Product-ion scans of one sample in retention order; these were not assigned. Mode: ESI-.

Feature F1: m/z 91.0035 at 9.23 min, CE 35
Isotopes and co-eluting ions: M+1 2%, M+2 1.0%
above 30% of base peak:
56.7081, 56.7098, 58.6830, 60.3592, 62.5301, 65.9738

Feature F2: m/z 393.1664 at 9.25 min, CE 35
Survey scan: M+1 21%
above 30% of base peak:
191.1075, 217.0866, 325.1840, 393.1674
5-30%:
78.9588, 86.0245, 157.8418, 175.0721, 180.1891, 183.0121, 235.0972, 235.8501

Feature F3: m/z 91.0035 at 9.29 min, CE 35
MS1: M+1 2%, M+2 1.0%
above 30% of base peak:
64.0152, 65.0900, 82.0692, 85.8740

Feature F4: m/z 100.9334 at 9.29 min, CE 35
above 30% of base peak:
83.9306, 100.9333
5-30%:
73.0292

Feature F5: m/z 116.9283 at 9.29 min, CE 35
above 30% of base peak:
99.9255, 116.9282
below 5%:
73.0293, 100.9257

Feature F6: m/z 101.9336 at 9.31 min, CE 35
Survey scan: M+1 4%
above 30% of base peak:
52.4151, 58.3902, 59.3887, 67.5789, 67.7056, 70.8573, 73.4495, 78.8001, 98.4398, 101.9336

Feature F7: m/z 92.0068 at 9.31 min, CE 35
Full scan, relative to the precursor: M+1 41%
above 30% of base peak:
51.2842, 53.8761, 55.6689, 55.7230, 61.4549, 61.8391, 87.9780

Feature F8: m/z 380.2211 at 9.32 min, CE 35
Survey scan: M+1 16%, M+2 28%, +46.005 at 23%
above 30% of base peak:
204.0882, 312.1720
5-30%:
123.8378, 174.9557

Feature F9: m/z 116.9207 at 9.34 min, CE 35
above 30% of base peak:
99.9255
below 5%:
73.0291, 100.9256

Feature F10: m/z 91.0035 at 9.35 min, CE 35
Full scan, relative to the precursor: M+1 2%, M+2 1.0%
above 30% of base peak:
55.0640, 60.7938, 69.3773, 69.6730, 73.5176, 79.4899, 81.0157

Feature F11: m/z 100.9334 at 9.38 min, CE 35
above 30% of base peak:
100.9333
5-30%:
55.9898, 59.0553, 65.0032, 66.9486, 83.9307

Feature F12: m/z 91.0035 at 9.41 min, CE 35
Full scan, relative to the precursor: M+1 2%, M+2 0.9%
above 30% of base peak:
50.8080, 50.9563, 51.7097, 58.2489, 58.6415, 58.6936, 73.3175

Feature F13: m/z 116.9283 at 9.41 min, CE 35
above 30% of base peak:
99.9255, 116.9282
5-30%:
100.9256
below 5%:
71.0499, 73.0292

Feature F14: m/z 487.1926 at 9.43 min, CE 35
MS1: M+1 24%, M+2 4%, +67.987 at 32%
above 30% of base peak:
110.9755, 112.9853, 229.0846, 271.2066, 337.1785, 355.1886, 419.2050
5-30%:
96.9596, 116.9281, 158.0866, 173.0379, 185.9310, 189.1284, 205.7931, 235.7844, 315.1961, 333.2072

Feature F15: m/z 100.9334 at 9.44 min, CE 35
above 30% of base peak:
83.9306, 100.9333
5-30%:
57.0344, 93.9303

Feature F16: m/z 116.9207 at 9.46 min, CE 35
above 30% of base peak:
99.9255
below 5%:
71.0499, 73.0292, 100.9256

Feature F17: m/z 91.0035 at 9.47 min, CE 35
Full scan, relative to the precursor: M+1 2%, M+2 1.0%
above 30% of base peak:
50.6302, 53.7680, 56.6088, 60.6309, 61.3440, 85.4707, 87.6461

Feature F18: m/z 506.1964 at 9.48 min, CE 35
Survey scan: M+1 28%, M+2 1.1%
above 30% of base peak:
100.9333, 130.9439
below 5%:
115.9204

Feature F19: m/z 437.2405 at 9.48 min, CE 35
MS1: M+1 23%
above 30% of base peak:
61.9881

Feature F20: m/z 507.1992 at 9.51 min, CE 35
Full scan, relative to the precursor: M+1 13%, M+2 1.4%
above 30% of base peak:
100.9333, 101.9334, 130.9439
5-30%:
131.9438, 279.2328
below 5%:
115.9202, 152.9956

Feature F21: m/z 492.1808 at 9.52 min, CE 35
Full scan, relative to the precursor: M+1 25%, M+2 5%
above 30% of base peak:
116.9282
below 5%:
89.0241, 99.9255, 117.9283

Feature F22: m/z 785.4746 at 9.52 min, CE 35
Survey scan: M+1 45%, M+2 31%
above 30% of base peak:
410.2203
5-30%:
149.9535, 149.9618, 149.9718, 149.9803, 149.9895, 149.9989, 150.0083, 241.8180, 272.0401, 283.2629, 322.2639, 382.0115, 436.5019, 451.0005, 508.3431, 509.3451, 549.0240, 644.2126, 692.3033

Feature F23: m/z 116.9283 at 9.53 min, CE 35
above 30% of base peak:
99.9255, 116.9282
5-30%:
100.9256
below 5%:
73.0292, 89.0242

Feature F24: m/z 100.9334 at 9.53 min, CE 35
above 30% of base peak:
83.9307, 100.9333
5-30%:
78.9201

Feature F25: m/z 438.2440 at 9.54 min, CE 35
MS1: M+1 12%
above 30% of base peak:
61.9881
below 5%:
62.9850, 78.9588, 152.9956

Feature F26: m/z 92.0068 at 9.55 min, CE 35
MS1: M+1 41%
above 30% of base peak:
59.5736, 83.2965

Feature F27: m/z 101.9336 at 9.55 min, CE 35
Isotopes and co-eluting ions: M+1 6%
above 30% of base peak:
54.0079, 70.9325, 90.1003

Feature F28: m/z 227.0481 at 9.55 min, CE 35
above 30% of base peak:
130.9835, 183.1388, 227.0477
5-30%:
78.9587, 84.9945, 102.9885, 148.1222, 149.9708, 149.9790, 149.9878, 149.9973, 150.0061, 158.9783

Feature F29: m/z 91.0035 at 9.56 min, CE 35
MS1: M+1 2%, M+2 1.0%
above 30% of base peak:
51.4038, 53.5778, 63.2591, 63.9822, 80.8072

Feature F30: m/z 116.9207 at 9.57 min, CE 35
above 30% of base peak:
99.9255
below 5%:
73.0292, 100.9256

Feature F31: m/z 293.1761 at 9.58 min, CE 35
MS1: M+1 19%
above 30% of base peak:
220.1467, 221.1545, 236.1052
5-30%:
71.0136, 192.1153, 205.1232, 293.1762
below 5%:
96.9599, 177.0918, 193.1594, 218.0946

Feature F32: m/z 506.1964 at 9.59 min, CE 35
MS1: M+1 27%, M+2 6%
above 30% of base peak:
100.9333, 130.9439
below 5%:
115.9202, 309.2799

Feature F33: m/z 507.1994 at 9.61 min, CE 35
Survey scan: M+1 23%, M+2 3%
above 30% of base peak:
100.9333, 101.9334, 130.9438, 279.2327
5-30%:
131.9439, 152.9954, 309.2794, 310.2832
below 5%:
56.9013, 78.9588, 96.9600, 99.9255, 131.8477, 188.2086, 269.0992, 303.8792, 306.9361, 313.0629, 377.0784, 399.8704

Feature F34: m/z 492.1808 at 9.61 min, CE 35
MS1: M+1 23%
above 30% of base peak:
116.9282
5-30%:
149.9800, 149.9883, 149.9970
below 5%:
61.9882, 69.0482, 70.9423, 78.9588, 88.9210, 92.0176, 149.1326, 149.9703, 150.0052, 293.8702, 310.3468, 424.9982

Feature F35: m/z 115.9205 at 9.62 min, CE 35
above 30% of base peak:
99.9255, 115.9204
below 5%:
50.9513, 56.9125, 59.0730, 74.0244, 83.9306, 97.9312

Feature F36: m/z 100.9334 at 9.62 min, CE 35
above 30% of base peak:
83.9305, 100.9333
5-30%:
55.3559, 70.2296, 74.3057, 77.7673, 95.2810

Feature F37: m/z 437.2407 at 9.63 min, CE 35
above 30% of base peak:
61.9880, 78.9588, 152.9955
5-30%:
70.9025, 105.1115, 111.9323, 255.2324, 270.9967, 280.7403, 296.2994, 413.7671
below 5%:
96.8654

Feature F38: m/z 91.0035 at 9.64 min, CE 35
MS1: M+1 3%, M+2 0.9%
above 30% of base peak:
51.9857, 64.0454, 75.0335, 76.0656

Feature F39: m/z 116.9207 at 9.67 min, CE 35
above 30% of base peak:
99.9255
below 5%:
71.0498, 73.0292, 100.9257

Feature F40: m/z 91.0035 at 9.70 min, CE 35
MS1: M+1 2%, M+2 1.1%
above 30% of base peak:
72.4134, 79.6620

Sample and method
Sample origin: Homo sapiens
Mass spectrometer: Thermo Fusion Tribrid Orbitrap
Run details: clinical group: ulcerative colitis; treatment: before FMT-AID; material: colon biopsy; factor: Pre-FMT; chromatography: Reversed phase; ACQUITY UPLC CSH C18 (100 x 1 mm, 1.7 um); sample source: Biopsy
Dataset: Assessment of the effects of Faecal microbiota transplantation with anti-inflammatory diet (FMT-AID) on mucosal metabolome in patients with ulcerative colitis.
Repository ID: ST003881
